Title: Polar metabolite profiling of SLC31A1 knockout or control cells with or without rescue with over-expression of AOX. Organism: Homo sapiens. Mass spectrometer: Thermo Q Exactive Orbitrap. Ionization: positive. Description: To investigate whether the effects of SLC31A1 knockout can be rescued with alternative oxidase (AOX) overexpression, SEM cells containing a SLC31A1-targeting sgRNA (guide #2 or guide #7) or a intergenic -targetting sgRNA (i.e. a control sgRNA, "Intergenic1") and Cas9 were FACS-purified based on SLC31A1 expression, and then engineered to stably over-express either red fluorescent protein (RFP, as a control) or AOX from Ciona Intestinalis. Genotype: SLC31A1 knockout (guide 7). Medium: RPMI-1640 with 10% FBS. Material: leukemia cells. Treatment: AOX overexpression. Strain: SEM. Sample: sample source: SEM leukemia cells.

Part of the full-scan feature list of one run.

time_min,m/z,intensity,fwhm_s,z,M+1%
6.82,157.134,1.1e5,24,-,-
6.82,120.061,1.0e5,21,-,-
6.82,206.077,1.0e5,31,-,-
6.82,120.071,9.6e4,7,-,-
6.82,222.055,8.7e4,31,-,-
6.82,830.902,6.5e4,62,-,-
6.84,129.102,2.9e5,97,-,-
6.84,287.087,1.7e5,16,-,-
6.84,276.107,1.4e5,12,-,-
6.84,244.093,1.2e5,37,-,-
6.84,271.092,7.6e4,28,-,-
6.84,295.053,7.2e4,16,-,-
6.84,383.101,7.0e4,27,-,-
6.84,294.118,6.9e4,13,-,-
6.84,301.102,6.4e4,13,-,-
6.84,227.103,5.9e4,10,-,-
6.84,200.103,4.9e4,75,-,-
6.87,195.076,3.4e5,16,-,-
6.87,436.141,2.5e5,10,-,-
6.87,192.050,2.5e5,24,-,-
6.87,385.086,2.1e5,24,-,-
6.87,317.086,2.1e5,10,-,-
6.87,188.092,2.0e5,24,-,-
6.87,248.094,1.8e5,7,-,-
6.87,120.070,1.4e5,21,-,-
6.87,306.117,1.4e5,9,-,-
6.87,441.160,1.2e5,13,-,-
6.87,258.073,1.1e5,21,-,-
6.87,559.995,1.1e5,13,-,-
6.87,205.082,1.1e5,12,-,-
6.87,310.112,1.1e5,9,-,-
6.87,258.108,1.0e5,7,-,-
6.87,367.004,1.0e5,9,-,-
6.87,165.066,1.0e5,19,-,-
6.87,441.060,9.1e4,19,-,-
6.87,299.085,8.3e4,19,-,-
6.87,246.097,7.9e4,18,-,-
6.87,164.092,7.4e4,15,-,-
6.87,444.378,6.7e4,58,-,-
6.87,413.140,6.7e4,18,-,-
6.87,228.098,6.7e4,19,-,-
6.87,241.082,6.6e4,33,-,-
6.87,504.071,6.5e4,12,-,-
6.87,240.087,6.2e4,12,-,-
6.87,721.502,6.0e4,24,-,-
6.87,293.086,6.0e4,10,-,-
6.87,540.092,5.9e4,16,-,-
6.87,601.333,5.8e4,9,-,-
6.87,479.186,5.8e4,16,-,-
6.87,432.030,5.5e4,13,-,-
6.87,339.128,5.4e4,13,-,-
6.87,255.097,5.2e4,13,-,-
6.87,120.101,5.0e4,13,-,-
6.87,384.085,5.0e4,78,-,-
6.87,197.056,4.6e4,75,-,-
6.87,177.066,4.5e4,49,-,-
6.87,183.061,4.5e4,22,-,-
6.89,190.107,2.8e5,70,-,-
6.89,259.092,2.7e5,22,-,-
6.89,305.097,2.4e5,10,-,-
6.89,413.081,1.7e5,13,-,-
6.89,401.069,1.6e5,13,-,-
6.89,272.087,1.6e5,16,-,-
6.89,182.048,1.6e5,10,-,-
6.89,227.066,1.5e5,15,-,-
6.89,340.113,1.4e5,21,-,-
6.89,289.102,1.4e5,21,-,-
6.89,304.102,1.4e5,16,-,-
6.89,347.107,1.4e5,13,-,-
6.89,187.108,1.3e5,22,-,-
6.89,205.118,1.3e5,18,-,-
6.89,371.053,1.3e5,21,-,-
6.89,277.055,1.3e5,12,-,-
6.89,176.038,1.2e5,10,-,-
6.89,353.118,1.2e5,13,-,-
6.89,454.054,1.2e5,10,-,-
6.89,461.358,1.1e5,92,-,-
6.89,313.102,1.1e5,19,-,-
6.89,123.097,1.0e5,15,-,-
6.89,329.060,9.4e4,18,-,-
6.89,357.092,9.4e4,16,-,-
6.89,216.098,8.8e4,16,-,-
6.89,121.076,8.5e4,30,-,-
6.89,415.081,8.2e4,13,-,-
6.89,168.069,7.3e4,64,-,-
6.89,335.107,7.2e4,21,-,-
6.89,186.040,7.2e4,21,-,-
6.89,325.102,7.1e4,16,-,-
6.89,158.027,6.7e4,9,-,-
6.89,424.144,6.5e4,7,-,-
6.89,96.044,6.3e4,141,-,-
6.89,412.143,5.9e4,9,-,-
6.89,329.086,5.7e4,50,-,-
6.89,255.061,5.6e4,9,-,-
6.89,288.107,5.5e4,28,-,-
6.89,198.076,5.1e4,27,-,-
6.89,360.111,4.7e4,7,-,-
6.89,319.112,4.5e4,18,-,-
6.92,72.081,3.8e5,16,-,-
6.92,306.081,1.9e5,12,-,-
6.92,274.080,1.8e5,12,-,-
6.92,244.079,1.6e5,27,-,-
6.92,317.097,1.2e5,13,-,-
6.92,510.145,8.6e4,7,-,-
6.92,297.107,8.6e4,19,-,-
6.92,408.112,8.5e4,21,-,-
6.92,304.149,8.5e4,30,-,-
6.92,257.113,8.4e4,22,-,-
6.92,268.129,8.2e4,13,-,-
6.92,379.086,6.4e4,15,-,-
6.92,222.086,6.2e4,16,-,-
6.92,426.123,6.2e4,12,-,-
6.92,120.031,5.1e4,15,-,-
6.92,330.128,4.3e4,10,-,-
6.92,140.071,4.1e4,59,-,-
6.94,116.066,3.1e5,7,-,-
6.94,325.063,2.9e5,25,-,-
6.94,320.077,2.4e5,13,-,-
6.94,331.113,1.7e5,25,-,-
6.94,288.071,1.4e5,24,-,-
6.94,341.096,1.2e5,25,-,-
6.94,361.075,5.6e4,18,-,-
6.94,160.024,5.6e4,6,-,-
6.94,162.009,4.7e4,31,-,-
6.97,282.083,1.3e5,18,-,-
6.97,261.144,8.6e4,24,-,-
6.97,373.074,7.9e4,18,-,-
6.97,158.045,7.2e4,22,-,-
6.97,172.116,6.5e4,77,-,-
6.97,155.010,6.3e4,7,-,-
6.97,380.117,4.9e4,18,-,-
6.97,307.113,4.7e4,33,-,-
6.99,160.133,2.6e5,18,-,-
6.99,297.068,2.6e5,25,-,-
6.99,409.084,1.9e5,19,-,-
6.99,272.076,1.5e5,42,-,-
6.99,154.050,1.4e5,43,-,-
6.99,404.117,8.4e4,16,-,-
6.99,185.064,6.8e4,31,-,-
6.99,154.044,6.5e4,19,-,-
6.99,374.118,5.9e4,24,-,-
6.99,238.082,5.4e4,13,-,-
6.99,298.053,5.3e4,15,-,-
6.99,170.045,5.2e4,22,-,-
6.99,434.127,5.0e4,15,-,-
7.02,432.148,9.5e4,12,-,-
7.02,315.070,9.5e4,39,-,-
7.02,455.089,7.5e4,12,-,-
7.02,332.097,7.0e4,19,-,-
7.02,721.502,6.7e4,6,-,-
7.02,478.154,5.9e4,9,-,-
7.02,322.102,5.1e4,19,-,-
7.02,346.112,4.8e4,10,-,-
7.02,138.091,4.7e4,15,-,-
7.04,115.039,3.7e5,6,-,-
7.04,463.088,1.7e5,21,-,-
7.04,279.058,1.1e5,37,-,-
7.04,166.050,9.2e4,55,-,-
7.04,327.070,8.4e4,30,-,-
7.04,389.121,8.4e4,40,-,-
7.04,433.329,7.7e4,157,-,-
7.04,369.091,7.5e4,18,-,-
7.04,222.092,6.9e4,12,-,-
7.04,101.060,6.5e4,34,-,-
7.04,333.081,5.9e4,27,-,-
7.04,246.145,5.8e4,16,-,-
7.04,357.139,5.5e4,12,-,-
7.04,288.119,4.4e4,15,-,-
7.07,390.119,3.3e5,33,-,-
7.07,156.102,2.9e5,21,-,-
7.07,419.075,9.9e4,46,-,-
7.07,506.149,8.4e4,9,-,-
7.07,420.149,8.1e4,16,-,-
7.07,121.087,8.1e4,16,-,-
7.07,372.138,7.9e4,18,-,-
7.07,485.070,7.7e4,21,-,-
7.07,159.113,7.6e4,49,-,-
7.07,491.167,7.4e4,19,-,-
7.07,299.075,7.2e4,18,-,-
7.07,417.064,7.1e4,16,-,-
7.07,221.108,6.7e4,9,-,-
7.07,386.167,6.6e4,7,-,-
7.07,318.080,6.3e4,16,-,-
7.07,228.087,5.8e4,9,-,-
7.09,121.081,3.8e5,18,-,-
7.09,380.143,2.4e5,18,-,-
7.09,217.118,1.5e5,22,-,-
7.09,230.140,1.3e5,72,-,-
7.09,462.159,1.2e5,25,-,-
7.09,165.113,1.1e5,67,-,-
7.09,648.191,9.7e4,13,-,-
7.09,527.097,8.4e4,51,-,-
7.09,323.079,8.3e4,21,-,-
7.09,175.071,8.2e4,19,-,-
7.09,179.034,8.0e4,18,-,-
7.09,114.055,6.3e4,40,-,-
7.09,545.143,5.6e4,13,-,-
7.09,163.111,5.1e4,9,-,-
7.09,413.067,5.1e4,16,-,-
7.09,264.071,5.0e4,16,-,-
